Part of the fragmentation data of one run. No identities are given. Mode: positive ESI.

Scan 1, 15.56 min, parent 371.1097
• 57.0719;30
• 69.0470;23
• 69.0721;15
• 71.0878;12
• 73.0491;100
• 77.0077;18
• 81.0723;18
• 83.0879;16
• 89.0622;23
• 91.0569;13
• 91.0598;97
• 93.0392;17
• 95.0185;34
• 95.0881;21
• 109.1039;17
• 133.0890;18
• 151.0275;43
• 153.0432;37
• 167.0228;68
• 169.0385;60
• 185.0338;74
• 199.0774;12
• 219.1279;18
• 223.0685;16
• 228.2736;17
• 229.0064;20
• 235.1232;16
• 237.1388;75
• 258.2847;17
• 285.0157;58
• 286.0158;13
• 299.0682;14
• 303.2231;32
• 321.2340;54
• 322.2362;13
• 355.0772;35

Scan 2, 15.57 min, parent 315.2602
• 57.0719;39
• 67.0563;18
• 69.0469;16
• 69.0720;26
• 71.0877;18
• 73.0490;79
• 77.0076;14
• 81.0722;34
• 83.0878;27
• 89.0621;18
• 90.0574;15
• 91.0598;60
• 95.0184;22
• 95.0880;40
• 97.1037;17
• 107.0881;15
• 109.1038;26
• 121.1040;19
• 135.1198;15
• 151.0274;30
• 153.0430;21
• 167.0226;44
• 167.0590;14
• 169.0383;34
• 185.0336;37
• 219.1277;18
• 223.0683;34
• 225.0476;15
• 235.1229;16
• 237.1385;40
• 281.0565;46
• 283.0359;24
• 285.0155;26
• 299.0675;100
• 300.0677;25
• 303.2227;41

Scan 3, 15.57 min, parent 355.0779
• 57.0719;29
• 69.0469;19
• 69.0721;15
• 73.0490;100
• 77.0076;20
• 81.0722;18
• 83.0879;15
• 89.0622;31
• 91.0569;19
• 91.0598;93
• 93.0391;14
• 95.0184;34
• 95.0880;20
• 109.1039;15
• 133.0889;28
• 135.0322;13
• 151.0275;47
• 153.0431;40
• 167.0227;72
• 169.0384;67
• 171.0177;13
• 185.0337;80
• 219.1277;19
• 223.0684;21
• 228.2734;17
• 229.0063;16
• 235.1230;17
• 237.1387;71
• 258.2845;12
• 281.0567;13
• 285.0155;56
• 286.0155;13
• 299.0678;47
• 303.2229;34
• 321.2339;43
• 355.0770;34

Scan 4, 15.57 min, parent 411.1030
• 57.0720;20
• 59.0513;7
• 69.0470;15
• 69.0722;6
• 70.0674;6
• 71.0879;6
• 73.0491;92
• 81.0723;8
• 83.0880;9
• 87.0466;11
• 89.0623;46
• 91.0599;100
• 93.0392;11
• 95.0882;8
• 105.0727;17
• 109.1040;7
• 133.0891;39
• 177.1163;17
• 199.0775;5
• 213.0114;5
• 214.9908;6
• 221.1435;7
• 228.2737;17
• 229.0066;17
• 258.2849;16
• 268.9843;12
• 285.0159;54
• 286.0160;11
• 287.0125;7
• 299.0684;6
• 318.2473;5
• 355.0776;22
• 356.0781;6
• 379.3221;17
• 381.3386;6
• 411.1027;22

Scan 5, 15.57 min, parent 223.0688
• 57.0718;39
• 58.0670;21
• 67.0562;12
• 69.0468;14
• 69.0719;25
• 71.0876;21
• 73.0489;20
• 81.0721;32
• 83.0877;29
• 85.1034;13
• 89.0620;10
• 90.0573;27
• 91.0566;13
• 91.0597;11
• 93.0722;10
• 95.0879;42
• 97.1035;21
• 107.0516;35
• 107.0880;13
• 109.1037;31
• 111.1193;10
• 121.1038;20
• 123.1195;18
• 135.1196;17
• 137.1353;11
• 149.0264;15
• 149.0479;32
• 149.0626;17
• 149.1355;13
• 163.0638;11
• 167.0224;12
• 167.0588;26
• 181.0895;100
• 182.0930;11
• 219.1274;21
• 223.0680;79

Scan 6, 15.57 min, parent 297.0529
• 57.0718;80
• 58.0671;100
• 67.0564;35
• 69.0469;29
• 69.0720;51
• 71.0877;38
• 73.0490;86
• 81.0722;64
• 83.0878;52
• 89.0621;43
• 90.0574;39
• 91.0598;62
• 95.0183;32
• 95.0880;79
• 97.1036;31
• 107.0517;68
• 107.0881;30
• 109.1038;53
• 121.1040;42
• 133.0888;40
• 135.1197;33
• 149.0629;35
• 151.0273;46
• 153.0430;32
• 167.0226;64
• 169.0383;55
• 181.0897;91
• 185.0335;57
• 219.1277;32
• 223.0682;60
• 225.0476;29
• 237.1385;81
• 258.2843;82
• 281.0565;62
• 283.0360;29
• 285.0154;34

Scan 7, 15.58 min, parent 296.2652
• 57.0718;50
• 58.0671;65
• 67.0563;20
• 69.0469;18
• 69.0720;31
• 71.0877;23
• 73.0490;32
• 81.0721;41
• 83.0878;32
• 89.0621;32
• 90.0574;21
• 91.0567;20
• 91.0598;25
• 95.0183;22
• 95.0880;47
• 97.1036;19
• 105.0724;19
• 107.0517;67
• 107.0881;17
• 109.1038;31
• 121.1039;20
• 133.0888;28
• 135.1197;19
• 149.0629;34
• 151.0273;28
• 153.0430;17
• 167.0226;40
• 169.0383;31
• 181.0897;100
• 185.0335;35
• 219.1276;21
• 223.0682;24
• 235.1228;17
• 237.1385;41
• 258.2842;59
• 281.0565;24

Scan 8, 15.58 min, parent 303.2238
• 57.0719;63
• 58.0671;85
• 67.0564;24
• 69.0469;22
• 69.0721;36
• 71.0877;28
• 73.0490;35
• 77.0076;21
• 81.0722;46
• 83.0879;37
• 89.0622;43
• 90.0574;24
• 91.0567;28
• 91.0598;26
• 93.0724;18
• 95.0184;32
• 95.0880;53
• 97.1037;22
• 105.0725;25
• 107.0518;92
• 107.0882;20
• 109.1039;37
• 121.1040;24
• 133.0889;35
• 135.1198;19
• 149.0630;40
• 151.0274;29
• 153.0431;22
• 167.0227;42
• 169.0384;36
• 181.0898;100
• 185.0336;39
• 237.1386;47
• 258.2844;45
• 299.0675;35
• 303.2227;40

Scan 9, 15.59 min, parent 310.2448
• 57.0720;48
• 67.0565;15
• 69.0470;17
• 69.0722;22
• 71.0879;16
• 73.0491;27
• 77.0077;17
• 81.0723;32
• 83.0880;25
• 89.0623;30
• 90.0576;14
• 91.0569;26
• 93.0725;14
• 95.0186;16
• 95.0882;38
• 97.1039;15
• 105.0727;20
• 107.0520;73
• 107.0884;14
• 109.1040;28
• 121.1042;18
• 133.0891;34
• 135.1200;15
• 149.0632;42
• 151.0277;34
• 153.0433;21
• 167.0229;39
• 169.0387;32
• 177.1163;19
• 181.0902;100
• 185.0340;31
• 228.2737;15
• 237.1391;70
• 268.2695;16
• 299.0683;45
• 303.2233;21

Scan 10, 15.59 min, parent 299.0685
• 57.0719;36
• 58.0671;51
• 67.0563;15
• 69.0469;12
• 69.0720;21
• 71.0877;17
• 73.0490;12
• 77.0076;11
• 81.0722;29
• 83.0878;22
• 89.0621;24
• 90.0574;11
• 91.0566;18
• 95.0184;16
• 95.0880;34
• 97.1036;14
• 105.0725;16
• 107.0517;62
• 107.0881;13
• 109.1038;23
• 121.1039;13
• 133.0888;20
• 135.1197;12
• 149.0629;32
• 151.0273;17
• 153.0430;12
• 167.0226;26
• 169.0383;21
• 181.0897;100
• 185.0335;24
• 219.1276;14
• 235.1228;12
• 237.1385;32
• 258.2843;44
• 268.2688;13
• 299.0675;19

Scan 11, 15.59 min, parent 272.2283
• 57.0718;28
• 58.0671;26
• 67.0563;10
• 69.0468;7
• 69.0720;17
• 71.0877;12
• 81.0721;20
• 83.0878;16
• 85.1035;7
• 89.0621;11
• 90.0573;8
• 91.0566;11
• 93.0723;7
• 95.0183;8
• 95.0879;24
• 97.1036;11
• 105.0724;8
• 107.0517;58
• 107.0880;7
• 109.1037;16
• 121.1039;9
• 123.1196;8
• 133.0888;9
• 135.1197;8
• 149.0628;26
• 151.0272;8
• 167.0225;12
• 169.0382;7
• 181.0896;100
• 182.0931;11
• 185.0335;8
• 219.1275;10
• 235.1227;8
• 237.1384;13
• 258.2841;27
• 268.2686;10

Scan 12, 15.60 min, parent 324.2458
• 57.0719;26
• 67.0564;11
• 69.0469;10
• 69.0720;15
• 71.0877;12
• 77.0076;13
• 81.0722;21
• 83.0878;15
• 89.0621;21
• 91.0567;28
• 95.0184;21
• 95.0880;24
• 97.1037;9
• 105.0725;14
• 107.0517;51
• 109.1038;17
• 121.1040;10
• 133.0888;20
• 149.0629;26
• 151.0274;22
• 153.0430;17
• 167.0226;33
• 169.0383;28
• 177.1160;9
• 181.0898;64
• 185.0336;34
• 219.1277;11
• 235.1229;10
• 237.1386;38
• 240.2735;10
• 268.2689;100
• 269.2723;18
• 299.0677;10
• 303.2228;23
• 315.1994;16
• 321.2336;24

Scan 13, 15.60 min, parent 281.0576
• 55.0562;11
• 57.0719;42
• 58.0671;46
• 67.0563;18
• 69.0720;29
• 71.0877;22
• 81.0722;40
• 83.0878;27
• 85.1035;11
• 89.0621;14
• 91.0567;20
• 93.0723;11
• 95.0184;16
• 95.0880;45
• 97.1037;20
• 105.0724;11
• 107.0517;66
• 107.0881;13
• 109.1038;32
• 121.1040;15
• 123.1196;16
• 133.0888;12
• 135.1197;14
• 149.0629;30
• 151.0273;15
• 167.0226;22
• 169.0383;13
• 181.0897;100
• 182.0932;11
• 185.0336;15
• 219.1277;14
• 235.1228;11
• 237.1386;26
• 258.2843;47
• 268.2687;67
• 269.2722;12

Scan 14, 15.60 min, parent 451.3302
• 55.0563;1
• 57.0720;6
• 59.0513;1
• 64.9796;1
• 69.0470;4
• 69.0722;1
• 70.0674;2
• 71.0879;2
• 74.0988;1
• 81.0723;2
• 83.0880;2
• 85.1037;1
• 87.0466;3
• 89.0623;15
• 95.0882;2
• 97.1038;1
• 105.0727;7
• 109.1040;2
• 119.0885;1
• 123.1199;1
• 133.0891;11
• 177.1163;5
• 199.1299;1
• 206.0505;3
• 211.2105;1
• 221.1435;2
• 228.2737;5
• 229.0066;2
• 258.2850;5
• 268.2694;100
• 269.2729;19
• 270.2762;2
• 379.3222;5
• 380.3250;1
• 421.2416;1
• 451.3299;8

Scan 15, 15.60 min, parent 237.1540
• 55.0561;9
• 57.0718;34
• 58.0670;21
• 67.0562;17
• 69.0719;30
• 71.0876;22
• 81.0720;41
• 83.0877;29
• 85.1034;11
• 89.0620;8
• 91.0565;12
• 93.0722;9
• 95.0182;8
• 95.0878;45
• 97.1035;23
• 107.0516;42
• 107.0879;11
• 109.1036;33
• 111.1193;11
• 121.1038;17
• 123.1194;19
• 135.1195;17
• 137.1352;9
• 149.0263;7
• 149.0627;18
• 149.1354;12
• 163.1513;7
• 167.0224;8
• 181.0894;100
• 182.0929;10
• 217.1992;8
• 219.1274;12
• 219.2149;11
• 228.2729;18
• 235.1225;9
• 235.2100;8

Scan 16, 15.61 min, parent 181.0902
• 55.0561;5
• 57.0717;24
• 58.0670;5
• 67.0562;9
• 69.0467;5
• 69.0719;21
• 71.0876;17
• 81.0720;29
• 83.0877;24
• 85.1033;10
• 90.0572;5
• 91.0565;9
• 93.0722;6
• 95.0878;34
• 97.0671;5
• 97.1035;21
• 98.9777;15
• 107.0515;30
• 107.0879;8
• 109.1036;26
• 111.1192;12
• 116.9884;5
• 121.1037;13
• 123.1194;18
• 135.1195;14
• 137.1352;9
• 139.1145;5
• 141.1301;5
• 149.0263;18
• 149.0626;18
• 149.1354;11
• 151.1510;6
• 153.1304;4
• 159.0835;11
• 163.1512;8
• 181.0894;100

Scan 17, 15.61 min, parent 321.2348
• 57.0718;8
• 58.0671;4
• 67.0563;4
• 69.0469;3
• 69.0720;5
• 71.0877;4
• 77.0076;4
• 81.0722;7
• 83.0878;5
• 89.0621;3
• 91.0567;12
• 95.0183;6
• 95.0880;8
• 97.1036;3
• 107.0517;5
• 107.0881;2
• 109.1038;6
• 121.1039;3
• 123.1196;3
• 151.0273;6
• 153.0430;5
• 167.0226;10
• 169.0383;9
• 181.0897;6
• 185.0335;9
• 219.1276;3
• 228.2733;2
• 229.0061;2
• 235.1228;3
• 237.1385;13
• 240.2735;4
• 268.2688;100
• 269.2722;18
• 293.2145;4
• 303.2227;6
• 321.2337;10

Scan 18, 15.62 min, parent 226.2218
• 55.0561;16
• 57.0717;64
• 58.0670;32
• 67.0562;34
• 69.0719;60
• 71.0875;45
• 81.0720;89
• 83.0876;61
• 85.1033;24
• 91.0565;21
• 93.0721;18
• 95.0878;100
• 97.0671;12
• 97.1034;50
• 107.0515;35
• 107.0879;22
• 109.1036;73
• 111.1192;24
• 121.1037;35
• 123.1194;42
• 133.1038;12
• 135.1195;38
• 137.1351;22
• 141.1301;14
• 147.1196;12
• 149.0262;14
• 149.0626;17
• 149.1354;25
• 151.1510;13
• 163.1512;15
• 167.0222;12
• 181.0893;92
• 207.2146;13
• 217.1991;22
• 219.1273;19
• 219.2148;21

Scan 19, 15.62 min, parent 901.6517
• 64.9796;3
• 69.0470;2
• 70.0675;3
• 84.0833;1
• 86.0989;2
• 87.0466;2
• 89.0623;5
• 104.9951;1
• 105.0727;2
• 133.0892;3
• 139.0759;1
• 182.9742;1
• 206.0506;14
• 228.2738;2
• 258.2851;2
• 268.2696;100
• 269.2730;18
• 270.2762;2
• 313.3282;2
• 327.1914;1
• 335.3106;4
• 451.3302;41
• 452.3334;11
• 453.3304;2
• 470.3040;2
• 470.8056;1
• 473.3127;34
• 474.3160;9
• 475.3145;2
• 489.2784;4
• 505.2507;1
• 695.4653;1
• 901.6519;6

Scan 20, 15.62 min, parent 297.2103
• 55.0561;6
• 57.0718;22
• 58.0671;31
• 67.0563;13
• 69.0468;5
• 69.0720;15
• 71.0876;14
• 77.0075;6
• 81.0721;26
• 83.0878;14
• 85.1034;7
• 91.0566;21
• 93.0723;5
• 95.0183;9
• 95.0879;29
• 97.1036;10
• 107.0517;6
• 107.0881;6
• 109.1037;19
• 121.1039;8
• 123.1196;9
• 135.1196;6
• 151.0272;9
• 153.0429;7
• 167.0225;14
• 169.0382;11
• 181.0896;8
• 185.0334;12
• 219.1276;7
• 235.1227;6
• 237.1383;16
• 240.2733;9
• 258.2841;25
• 268.2686;100
• 269.2721;18
• 293.2143;6

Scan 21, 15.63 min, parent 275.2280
• 55.0562;11
• 57.0718;35
• 58.0671;38
• 67.0563;19
• 69.0720;30
• 71.0877;22
• 77.0075;9
• 81.0721;43
• 83.0878;28
• 85.1035;12
• 91.0566;26
• 93.0723;10
• 95.0184;12
• 95.0880;48
• 97.1036;20
• 107.0517;8
• 107.0881;10
• 109.1038;33
• 111.1194;9
• 121.1039;16
• 123.1196;18
• 135.1197;15
• 137.1354;8
• 149.1357;10
• 151.0273;12
• 167.0226;18
• 169.0383;11
• 181.0897;12
• 185.0336;12
• 219.1276;13
• 235.1229;11
• 237.1385;21
• 240.2734;11
• 258.2843;40
• 268.2687;100
• 269.2722;18

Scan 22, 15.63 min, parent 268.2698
• 55.0561;12
• 57.0718;43
• 58.0671;51
• 67.0563;22
• 69.0720;35
• 71.0877;29
• 77.0075;10
• 81.0721;48
• 83.0878;33
• 85.1035;15
• 91.0566;27
• 93.0723;12
• 95.0183;14
• 95.0879;53
• 97.1036;24
• 107.0517;9
• 107.0881;13
• 109.1037;38
• 111.1194;11
• 121.1039;18
• 123.1196;20
• 135.1197;16
• 149.1356;11
• 151.0273;15
• 167.0225;21
• 169.0382;13
• 181.0897;12
• 185.0335;15
• 219.1276;17
• 228.2731;21
• 235.1227;14
• 237.1384;25
• 240.2733;13
• 258.2841;58
• 259.2877;10
• 268.2686;100

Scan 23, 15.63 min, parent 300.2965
• 55.0562;9
• 57.0719;35
• 58.0671;52
• 67.0564;15
• 69.0469;9
• 69.0720;21
• 71.0877;22
• 77.0076;12
• 81.0722;32
• 83.0879;20
• 85.1035;11
• 89.0621;8
• 91.0567;44
• 93.0723;9
• 95.0184;19
• 95.0880;35
• 97.1037;15
• 107.0882;9
• 109.1038;24
• 119.0883;7
• 121.1040;12
• 123.1197;13
• 135.1198;10
• 151.0274;18
• 153.0430;14
• 167.0227;25
• 169.0383;23
• 185.0336;24
• 219.1277;12
• 235.1229;11
• 237.1386;32
• 240.2734;15
• 258.2844;28
• 259.2879;7
• 268.2688;100
• 269.2723;17

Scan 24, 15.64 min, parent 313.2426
• 57.0719;23
• 58.0671;17
• 67.0564;11
• 69.0469;8
• 69.0720;15
• 71.0877;13
• 77.0076;10
• 81.0722;22
• 83.0878;14
• 85.1035;7
• 89.0621;7
• 91.0567;47
• 93.0723;7
• 95.0184;16
• 95.0880;24
• 97.1037;10
• 107.0881;7
• 109.1038;17
• 121.1040;8
• 123.1196;8
• 135.1198;7
• 151.0274;17
• 153.0430;14
• 167.0226;27
• 169.0383;23
• 185.0336;25
• 219.1277;10
• 228.2733;7
• 229.0062;7
• 235.1229;9
• 237.1385;32
• 240.2735;17
• 258.2844;7
• 268.2689;100
• 269.2723;17
• 303.2228;23

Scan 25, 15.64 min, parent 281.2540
• 55.0561;13
• 57.0718;45
• 58.0671;73
• 67.0563;21
• 69.0468;11
• 69.0720;35
• 71.0877;30
• 77.0075;15
• 81.0721;46
• 83.0878;32
• 85.1034;17
• 89.0621;11
• 91.0566;45
• 93.0723;13
• 95.0183;22
• 95.0879;52
• 97.1036;24
• 107.0881;14
• 109.1037;36
• 121.1039;18
• 123.1196;20
• 135.1197;15
• 149.1356;10
• 151.0273;23
• 153.0429;13
• 167.0225;35
• 169.0382;21
• 185.0335;25
• 219.1275;21
• 235.1228;17
• 237.1384;41
• 240.2733;21
• 258.2842;73
• 259.2877;13
• 268.2686;100
• 269.2721;17

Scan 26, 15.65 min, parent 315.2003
• 57.0719;39
• 58.0671;33
• 67.0563;18
• 69.0469;14
• 69.0720;27
• 71.0877;26
• 77.0076;19
• 81.0722;36
• 83.0878;24
• 85.1035;13
• 87.0464;17
• 89.0621;13
• 91.0567;89
• 93.0723;13
• 95.0184;31
• 95.0880;40
• 97.1037;18
• 109.1038;30
• 121.1040;14
• 123.1196;14
• 151.0274;36
• 153.0430;28
• 167.0226;57
• 169.0383;47
• 185.0336;55
• 219.1277;21
• 229.0062;14
• 230.2526;18
• 235.1229;18
• 237.1385;70
• 240.2734;37
• 268.2689;100
• 269.2142;19
• 269.2723;17
• 288.2591;21
• 303.2227;47

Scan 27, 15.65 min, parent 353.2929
• 57.0719;20
• 58.0671;38
• 69.0469;12
• 69.0721;13
• 71.0877;11
• 77.0076;19
• 81.0722;14
• 83.0879;12
• 87.0465;11
• 89.0622;10
• 91.0567;97
• 93.0391;12
• 95.0184;32
• 95.0880;17
• 97.1037;9
• 109.1038;12
• 135.0321;11
• 151.0274;38
• 153.0431;33
• 167.0227;61
• 169.0384;53
• 171.0177;10
• 185.0336;67
• 219.1277;16
• 228.2734;10
• 229.0063;14
• 235.1229;14
• 237.1386;61
• 240.2735;34
• 258.2845;11
• 268.2690;88
• 269.2725;16
• 303.2228;26
• 321.2339;39
• 332.3377;100
• 333.3412;26

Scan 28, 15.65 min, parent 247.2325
• 55.0561;21
• 57.0718;100
• 58.0671;90
• 67.0563;34
• 69.0468;20
• 69.0720;66
• 71.0876;69
• 77.0075;22
• 81.0721;76
• 83.0878;65
• 85.1034;42
• 87.0463;27
• 89.0620;36
• 91.0566;50
• 93.0723;21
• 95.0183;28
• 95.0879;92
• 97.1036;52
• 107.0881;27
• 109.1037;69
• 111.1194;28
• 121.1039;35
• 123.1196;43
• 135.1197;33
• 137.1353;19
• 149.1356;24
• 151.0272;26
• 167.0225;38
• 169.0382;25
• 185.0334;27
• 219.1276;36
• 228.2731;78
• 230.2523;29
• 235.1227;30
• 237.1384;62
• 240.2733;23

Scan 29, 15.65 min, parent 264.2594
• 55.0562;18
• 57.0718;79
• 58.0671;100
• 67.0563;28
• 69.0469;17
• 69.0720;55
• 71.0877;54
• 77.0075;20
• 81.0721;60
• 83.0878;52
• 85.1035;31
• 87.0464;24
• 89.0621;21
• 91.0566;67
• 93.0723;18
• 95.0183;28
• 95.0879;71
• 97.1036;38
• 102.0575;16
• 107.0881;20
• 109.1038;49
• 111.1194;18
• 121.1039;22
• 123.1196;26
• 135.1197;22
• 151.0273;28
• 167.0225;43
• 169.0382;28
• 185.0335;30
• 219.1275;33
• 228.2732;40
• 230.2525;28
• 235.1228;27
• 237.1384;56
• 240.2734;30
• 258.2842;99

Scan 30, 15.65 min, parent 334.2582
• 57.0719;31
• 58.0672;40
• 69.0469;12
• 69.0721;17
• 71.0878;20
• 77.0076;16
• 81.0722;20
• 83.0879;16
• 87.0465;14
• 89.0622;11
• 91.0567;100
• 93.0391;11
• 95.0184;28
• 95.0881;23
• 97.1037;11
• 102.0576;19
• 109.1039;17
• 151.0275;32
• 153.0431;26
• 167.0227;50
• 169.0384;42
• 171.0177;10
• 185.0337;49
• 212.2419;15
• 219.1278;14
• 228.2734;10
• 229.0063;11
• 230.2527;21
• 235.1230;13
• 237.1386;52
• 240.2736;32
• 268.2690;31
• 288.2591;23
• 303.2228;26
• 321.2338;28
• 332.3376;98

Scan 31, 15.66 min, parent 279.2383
• 55.0563;15
• 57.0719;54
• 58.0672;100
• 62.0622;14
• 67.0564;18
• 69.0470;12
• 69.0721;37
• 71.0878;31
• 77.0077;15
• 81.0723;35
• 83.0880;30
• 85.1036;17
• 87.0465;12
• 89.0622;14
• 91.0568;56
• 93.0725;12
• 95.0185;22
• 95.0881;44
• 97.1038;22
• 102.0577;13
• 109.1040;28
• 111.1196;16
• 121.1041;13
• 123.1198;15
• 135.1199;11
• 151.0276;18
• 167.0229;26
• 169.0385;16
• 185.0338;17
• 219.1279;13
• 230.2528;12
• 235.1231;11
• 237.1387;28
• 240.2735;17
• 258.2845;52
• 269.2142;12

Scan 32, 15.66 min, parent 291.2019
• 55.0563;14
• 57.0720;53
• 58.0672;100
• 62.0622;12
• 67.0565;18
• 69.0470;13
• 69.0722;34
• 71.0878;31
• 77.0077;18
• 81.0723;38
• 83.0880;29
• 85.1037;17
• 87.0466;13
• 89.0623;14
• 91.0568;66
• 93.0725;12
• 95.0185;26
• 95.0882;41
• 97.1038;21
• 102.0577;18
• 109.1040;29
• 111.1196;18
• 121.1042;13
• 123.1199;15
• 151.0276;20
• 153.0432;14
• 167.0229;28
• 169.0386;21
• 185.0339;22
• 212.2419;11
• 219.1278;11
• 230.2527;15
• 237.1386;32
• 240.2736;17
• 258.2844;38
• 288.2589;25

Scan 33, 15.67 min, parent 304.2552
• 57.0719;51
• 58.0671;100
• 67.0564;19
• 69.0469;15
• 69.0720;37
• 71.0877;30
• 77.0076;20
• 81.0722;39
• 83.0879;29
• 85.1035;17
• 89.0621;16
• 91.0567;95
• 95.0184;33
• 95.0880;43
• 97.1037;19
• 102.0575;21
• 107.0882;12
• 109.1038;32
• 111.1195;22
• 121.1040;15
• 123.1197;15
• 151.0274;30
• 153.0430;25
• 167.0227;43
• 169.0383;39
• 185.0336;44
• 212.2417;16
• 219.1277;16
• 230.2526;24
• 235.1229;14
• 237.1386;56
• 240.2735;32
• 258.2844;42
• 268.2690;14
• 270.2482;12
• 288.2590;35

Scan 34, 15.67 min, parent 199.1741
• 55.0561;6
• 57.0718;15
• 58.0670;7
• 67.0563;4
• 69.0468;4
• 69.0719;56
• 70.0753;3
• 71.0512;4
• 71.0876;11
• 77.0074;3
• 81.0721;10
• 83.0877;13
• 85.0670;3
• 85.1034;8
• 87.0463;3
• 89.0620;11
• 91.0565;6
• 93.0722;3
• 95.0182;3
• 95.0879;13
• 97.1035;10
• 98.9777;3
• 107.0728;6
• 107.0880;4
• 109.1037;10
• 111.1193;100
• 112.1226;9
• 121.1038;5
• 123.1195;7
• 135.1196;5
• 137.1352;4
• 149.0263;5
• 149.1355;4
• 163.1513;3
• 165.0579;6
• 199.1732;16

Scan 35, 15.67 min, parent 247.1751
• 55.0562;13
• 57.0719;42
• 58.0672;40
• 67.0564;11
• 69.0469;9
• 69.0721;54
• 71.0877;26
• 77.0076;9
• 81.0722;26
• 83.0879;27
• 85.1036;15
• 89.0622;14
• 91.0567;24
• 93.0724;7
• 95.0184;11
• 95.0881;32
• 97.1037;20
• 107.0882;9
• 109.1039;21
• 111.1195;100
• 112.1229;8
• 121.1040;12
• 123.1197;14
• 135.1198;11
• 137.1355;7
• 149.1358;8
• 151.0274;8
• 167.0227;11
• 169.0384;7
• 185.0337;7
• 199.1736;13
• 219.1278;8
• 228.2733;23
• 230.2527;9
• 237.1386;18
• 240.2735;8

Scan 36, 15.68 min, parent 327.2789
• 57.0718;19
• 58.0671;23
• 67.0564;8
• 69.0469;7
• 69.0720;26
• 71.0877;12
• 77.0076;10
• 81.0722;16
• 83.0878;12
• 89.0621;11
• 91.0566;63
• 95.0184;16
• 95.0880;17
• 97.1036;8
• 102.0575;7
• 109.1038;13
• 111.1195;33
• 121.1040;7
• 151.0273;16
• 153.0430;12
• 167.0226;24
• 169.0383;21
• 185.0335;25
• 219.1277;8
• 228.2732;7
• 229.0061;7
• 230.2526;10
• 235.1228;7
• 237.1385;29
• 240.2734;26
• 268.2689;7
• 288.2591;12
• 303.2227;16
• 309.2096;100
• 310.2131;18
• 321.2337;19

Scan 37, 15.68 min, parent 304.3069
• 55.0563;13
• 57.0720;49
• 58.0672;100
• 67.0565;14
• 69.0470;13
• 69.0722;59
• 71.0879;28
• 77.0077;21
• 81.0723;29
• 83.0880;26
• 85.1037;16
• 89.0623;24
• 91.0568;96
• 95.0185;21
• 95.0882;35
• 97.1038;17
• 102.0577;12
• 109.1040;25
• 111.1197;70
• 121.1042;16
• 123.1199;17
• 135.1200;13
• 151.0276;25
• 153.0433;16
• 167.0229;32
• 169.0386;27
• 185.0339;24
• 212.2421;14
• 228.2737;16
• 230.2530;19
• 235.1745;14
• 237.1390;58
• 240.2739;50
• 258.2849;63
• 259.2882;15
• 288.2595;30

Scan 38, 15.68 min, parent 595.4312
• 57.0721;12
• 58.0673;3
• 59.0513;4
• 64.9797;8
• 69.0471;9
• 69.0723;9
• 70.0675;13
• 71.0879;5
• 72.0832;3
• 81.0724;3
• 83.0517;3
• 83.0881;3
• 85.1038;3
• 86.0990;7
• 87.0467;6
• 89.0624;20
• 104.9951;3
• 105.0728;5
• 111.1198;14
• 115.0896;3
• 133.0892;12
• 139.0759;4
• 177.1165;4
• 186.9999;3
• 228.2740;20
• 229.0070;3
• 229.1600;3
• 229.2774;4
• 258.2853;29
• 259.2888;5
• 269.0047;6
• 309.2108;100
• 310.2142;19
• 317.2161;5
• 320.2636;3
• 371.1716;7

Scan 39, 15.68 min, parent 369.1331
• 57.0719;10
• 58.0672;37
• 69.0470;7
• 69.0721;22
• 71.0878;5
• 77.0076;9
• 81.0722;7
• 83.0879;6
• 89.0622;8
• 91.0567;100
• 92.0601;7
• 93.0391;6
• 95.0184;17
• 95.0881;8
• 109.1039;6
• 111.1196;20
• 115.0894;6
• 151.0275;9
• 153.0432;7
• 167.0228;13
• 169.0385;13
• 185.0337;15
• 228.2735;9
• 229.0064;9
• 237.1387;15
• 240.2737;33
• 241.2772;5
• 258.2846;8
• 268.2692;6
• 303.2230;7
• 309.2100;91
• 310.2135;15
• 321.2340;13
• 327.0848;20
• 332.3380;93
• 333.3414;21

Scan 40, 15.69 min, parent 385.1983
• 57.0720;8
• 58.0672;39
• 69.0470;6
• 69.0722;20
• 71.0879;4
• 81.0723;5
• 83.0880;5
• 89.0623;7
• 91.0568;100
• 92.0602;7
• 93.0392;5
• 95.0881;5
• 109.1040;4
• 111.1197;18
• 115.0895;5
• 133.0891;4
• 145.0206;3
• 151.0276;5
• 153.0433;4
• 167.0229;8
• 169.0386;7
• 185.0339;9
• 228.2737;7
• 229.0066;7
• 237.1389;7
• 240.2739;23
• 241.2774;4
• 258.2849;6
• 268.2694;5
• 309.2102;65
• 310.2136;11
• 321.2343;4
• 327.0849;14
• 332.3382;47
• 333.3416;12
• 379.3217;5

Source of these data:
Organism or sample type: Buttiauxella noackiae
Instrument: Q Exactive
Preparation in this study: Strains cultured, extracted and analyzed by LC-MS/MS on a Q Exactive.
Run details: strain: NSW 11
Project: Tiny Earth JGI strains Batch 1
Keywords: Tiny Earth, JGI, Antibiotic Discovery
